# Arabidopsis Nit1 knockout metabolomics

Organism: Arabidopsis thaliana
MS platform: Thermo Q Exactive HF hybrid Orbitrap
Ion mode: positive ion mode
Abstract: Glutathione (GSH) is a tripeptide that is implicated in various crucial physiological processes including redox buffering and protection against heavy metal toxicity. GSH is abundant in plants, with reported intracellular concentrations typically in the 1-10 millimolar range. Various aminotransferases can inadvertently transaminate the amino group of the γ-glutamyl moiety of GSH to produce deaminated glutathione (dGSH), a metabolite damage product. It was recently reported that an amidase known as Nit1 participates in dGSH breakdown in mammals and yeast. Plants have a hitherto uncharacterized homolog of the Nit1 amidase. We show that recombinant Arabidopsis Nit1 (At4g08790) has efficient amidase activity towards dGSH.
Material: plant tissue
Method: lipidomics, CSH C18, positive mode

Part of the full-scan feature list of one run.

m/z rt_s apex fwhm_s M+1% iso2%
425.3782 194 8.8e5 3 33 -
834.5260 194 7.9e5 3 52 -
476.4105 194 5.5e5 4 38 -
806.4566 194 1.6e6 3 - -
410.7783 194 7.6e5 5 51 -
242.1208 194 6.0e5 204 - -
181.1224 194 1.7e6 3 10 -
190.6195 194 9.6e5 2 - -
190.6251 194 6.1e5 2 - -
783.4662 195 2.7e6 2 - -
527.3374 195 2.0e6 5 23 -
778.5096 195 8.8e5 2 50 -
298.3108 195 1.3e6 3 22 -
810.5284 195 1.3e6 3 45 -
819.4429 195 1.3e6 2 44 36
1071.5692 195 7.8e5 2 179 -
489.3133 196 1.5e6 2 - -
822.5262 196 5.4e5 3 50 -
506.3393 196 5.9e5 2 - -
794.5340 197 4.5e6 3 46 -
682.4666 197 4.4e6 2 37 -
600.4172 197 4.2e6 3 - -
611.4675 197 4.2e6 2 41 7
780.5256 197 4.0e6 2 49 19
808.5575 197 3.5e6 3 51 11
773.5195 197 2.6e6 2 37 13
776.5082 197 2.4e6 3 44 -
623.4078 197 2.3e6 2 48 -
772.5123 197 2.3e6 2 - -
397.2715 197 2.0e6 2 20 -
589.4103 197 1.9e6 2 - -
599.4107 197 1.8e6 3 - -
267.2684 197 1.6e6 2 18 -
365.3240 197 1.3e6 2 - -
557.4434 197 1.1e6 1 - -
284.2951 197 1.1e6 2 - -
140.0683 197 9.1e5 3 - -
412.7757 197 8.8e5 3 57 -
660.4606 197 7.2e5 2 49 -
840.5383 197 6.9e5 4 47 -
801.5774 197 6.3e5 3 57 -
770.4969 197 5.7e5 3 69 -
804.5166 197 5.5e5 1 - -
970.6114 197 5.4e5 2 - -
856.5708 197 1.1e6 4 54 -
629.4025 197 9.6e5 2 - -
420.7732 197 8.8e5 4 49 -
846.5646 197 5.9e5 4 - -
788.5079 197 5.4e6 2 51 15
736.4926 197 2.2e6 2 44 12
790.5587 197 9.8e5 3 36 -
420.2899 197 8.8e5 3 - -
744.5183 197 7.3e5 2 53 -
758.4731 197 7.0e5 2 - -
449.2857 197 6.8e5 2 - -
759.4789 197 6.4e5 3 46 -
810.4900 197 5.9e5 2 - -
798.5657 198 1.7e6 3 55 -
787.4951 198 1.1e6 3 - -
811.4975 198 5.1e6 3 52 -
262.2532 198 3.2e6 2 19 -
567.4204 198 2.2e6 3 42 -
817.4718 199 2.7e6 2 49 13
819.4421 199 7.7e5 2 43 -
366.2642 199 7.9e5 29 - -
628.1956 200 2.3e6 2 51 45
730.4668 200 1.9e6 2 46 11
815.5289 200 7.1e5 2 50 19
882.5867 201 1.3e6 3 58 19
788.5442 201 6.4e5 2 49 -
479.3526 202 2.9e6 2 35 -
413.3418 202 1.1e6 2 32 -
214.1015 202 1.1e6 23 - -
519.3452 202 9.8e5 2 34 -
312.3265 202 7.7e5 2 21 -
648.3905 202 6.3e5 2 - -
401.3420 202 9.5e5 2 37 -
1007.5556 202 5.3e5 3 53 11
301.1413 203 4.4e6 7 18 -
324.2172 203 2.4e6 8 21 -
583.3951 203 7.3e5 2 - -
447.3836 203 7.1e5 2 27 -
813.5151 203 7.5e5 3 - -
854.5919 203 1.4e6 3 55 14
420.7734 203 6.6e5 3 70 -
799.5681 203 6.4e5 4 - -
427.7992 204 5.7e5 2 51 -
840.5394 204 1.6e6 4 49 12
765.4561 204 7.8e5 4 - -
814.5599 205 1.3e6 4 54 19
583.4154 205 8.8e5 3 - -
776.5081 205 8.6e5 2 48 -
569.4572 205 5.3e5 2 - -
846.5135 205 9.4e5 2 - -
830.5101 205 9.2e5 2 66 29
851.4693 205 6.1e5 2 40 -
772.5495 206 4.4e6 3 45 -
648.3896 206 1.7e6 2 51 -
442.8044 206 1.3e6 4 17 -
794.5311 206 1.2e6 4 44 -
411.7864 206 8.1e5 6 38 -
434.8067 206 7.6e5 6 48 -
678.4948 206 7.4e5 2 - -
850.5956 206 3.1e6 6 54 -
796.5492 206 2.2e6 3 53 -
784.5582 206 1.5e6 2 60 -
730.4670 206 1.4e6 2 49 -
587.4662 206 6.0e5 2 - -
459.3621 206 2.7e6 3 31 -
137.8570 206 2.0e6 3 - -
429.3159 206 1.2e6 3 - -
138.1077 206 8.6e5 3 - -
471.3624 206 8.4e5 2 - -
533.4144 207 3.9e6 3 42 -
137.8535 207 3.1e6 3 - -
788.5442 207 2.8e6 3 46 10
167.0339 207 2.5e6 2 - -
549.4106 207 2.3e6 2 48 -
345.2580 207 2.1e6 2 38 -
307.2422 207 1.9e6 3 29 -
121.0285 207 1.6e6 2 - -
138.1043 207 1.3e6 3 - -
261.1488 207 1.2e6 2 - -
175.1483 207 1.1e6 2 - -
145.1012 207 7.1e5 2 - -
1119.8541 207 6.9e5 3 - -
135.1169 207 6.7e5 3 - -
333.2579 207 6.4e5 2 - -
443.3064 207 5.8e5 4 - -
591.4174 207 5.0e6 3 63 -
492.4043 207 2.8e6 2 25 -
875.6323 207 2.1e6 3 148 -
812.5441 207 1.9e6 3 42 -
627.4776 207 1.6e6 2 42 -
209.0809 207 1.4e6 2 - -
822.5654 207 1.3e6 7 51 -
191.0704 207 1.3e6 2 - -
435.3220 207 1.2e6 2 32 -
464.3734 207 8.9e5 2 - -
459.3218 207 7.6e5 2 - -
341.2842 207 7.6e5 2 - -
128.0621 207 7.3e5 3 - -
969.5763 207 5.8e5 3 - -
770.5337 208 3.8e6 3 43 -
200.0739 208 8.0e5 40 - -
834.5270 208 5.4e5 2 - -
156.1133 208 8.0e5 89 - -
301.1412 208 7.9e5 2 - -
724.4911 208 7.0e5 2 48 -
416.3737 209 5.2e6 2 27 -
458.4209 209 3.0e6 2 30 -
259.1907 209 2.0e6 2 - -
424.7941 209 1.8e6 5 58 -
883.4627 209 8.0e5 1 60 -
456.3690 209 7.0e5 1 - -
241.1800 209 6.8e5 2 - -
472.4366 209 6.1e5 1 - -
129.0551 209 6.0e5 2 - -
848.5811 209 4.2e6 4 49 -
861.4802 209 2.4e6 3 50 18
798.5639 209 1.5e6 8 44 -
486.4311 209 7.5e5 4 37 -
824.5437 209 6.9e5 2 53 -
855.5030 209 4.5e6 2 - -
782.5405 209 1.6e6 2 57 -
587.4380 209 7.4e5 5 - -
826.5660 209 7.1e5 3 66 -
568.2304 209 5.6e5 1 - -
796.5496 210 2.1e6 3 52 -
877.4856 210 1.2e6 3 50 17
413.7836 210 1.1e6 4 50 -
712.4922 210 9.6e5 2 55 -
584.4214 210 8.0e5 4 - -
754.5022 210 7.6e5 3 32 -
583.4151 210 6.9e5 3 - -
441.7967 210 5.7e5 4 86 -
774.5652 210 3.0e6 2 47 13
468.4416 210 1.2e6 2 30 -
421.7810 210 1.1e6 4 62 -
824.5810 210 7.8e5 3 45 -
782.4988 211 2.7e6 2 43 13
593.4576 211 1.3e6 2 41 -
298.3108 211 1.2e6 2 - -
816.5384 211 9.9e5 3 50 -
765.4724 211 6.5e5 2 - -
832.5710 211 3.8e6 2 48 11
557.4208 211 3.7e6 2 34 7
764.5321 211 2.6e6 2 41 -
806.5351 211 2.3e6 8 47 -
760.4890 211 1.9e6 2 55 13
477.4097 211 1.2e6 2 37 -
787.4533 211 1.0e6 2 40 -
757.4295 211 9.1e5 2 41 -
429.7966 211 7.3e5 3 47 -
307.2272 211 6.7e5 2 - -
505.3896 211 6.0e5 2 - -
763.5139 211 5.8e5 2 - -
842.5920 211 5.6e5 2 43 -
335.2585 211 5.5e5 2 - -
415.3574 212 3.5e6 2 26 -
